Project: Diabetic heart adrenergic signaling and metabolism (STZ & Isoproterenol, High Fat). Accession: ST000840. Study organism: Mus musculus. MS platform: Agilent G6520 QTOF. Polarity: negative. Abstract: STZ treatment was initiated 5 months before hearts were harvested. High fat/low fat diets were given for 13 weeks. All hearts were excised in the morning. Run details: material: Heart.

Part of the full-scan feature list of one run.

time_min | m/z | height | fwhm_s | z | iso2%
23.33 | 137.939 | 7.1e2 | 7 | - | -
23.35 | 235.924 | 8.1e2 | 41 | - | -
23.40 | 423.276 | 6.9e2 | 26 | - | -
23.42 | 138.939 | 1.1e3 | 65 | - | -
23.42 | 137.936 | 7.0e2 | 14 | - | -
23.43 | 290.902 | 9.1e2 | 15 | - | -
23.45 | 134.972 | 7.6e2 | 36 | - | -
23.47 | 177.041 | 7.2e2 | 30 | - | -
23.48 | 332.917 | 7.6e2 | 10 | - | -
23.50 | 435.284 | 6.9e2 | 50 | - | -
23.53 | 264.008 | 1.0e3 | 18 | - | -
23.53 | 503.278 | 8.7e2 | 25 | - | -
23.55 | 463.976 | 1.5e3 | 12 | - | -
23.55 | 293.895 | 1.2e3 | 10 | - | -
23.55 | 483.979 | 1.0e3 | 12 | - | -
23.57 | 314.910 | 1.4e3 | 7 | - | -
23.57 | 475.844 | 1.3e3 | 22 | - | -
23.57 | 372.971 | 1.3e3 | 31 | - | -
23.57 | 253.020 | 7.3e2 | 24 | - | -
23.57 | 428.839 | 7.1e2 | 5 | - | -
23.57 | 603.960 | 6.9e2 | 40 | - | -
23.58 | 525.982 | 1.4e3 | 10 | - | -
23.58 | 476.843 | 1.0e3 | 26 | - | -
23.58 | 473.845 | 9.1e2 | 24 | - | -
23.60 | 346.059 | 1.4e3 | 12 | - | -
23.60 | 581.977 | 1.4e3 | 6 | - | -
23.60 | 469.987 | 1.4e3 | 8 | - | -
23.60 | 485.982 | 1.2e3 | 8 | - | -
23.60 | 594.778 | 9.9e2 | 20 | 1 | -
23.60 | 195.910 | 8.3e2 | 24 | - | -
23.60 | 1122.018 | 8.1e2 | 98 | - | -
23.60 | 603.967 | 7.9e2 | 13 | - | -
23.62 | 398.865 | 1.5e3 | 21 | - | -
23.62 | 158.926 | 1.3e3 | 11 | - | -
23.62 | 529.993 | 1.2e3 | 8 | - | -
23.62 | 853.047 | 7.6e2 | 7 | - | -
23.63 | 276.934 | 8.8e2 | 27 | - | -
23.65 | 254.960 | 8.9e2 | 12 | - | -
23.65 | 536.809 | 8.4e2 | 21 | - | -
23.65 | 188.939 | 6.9e2 | 18 | - | -
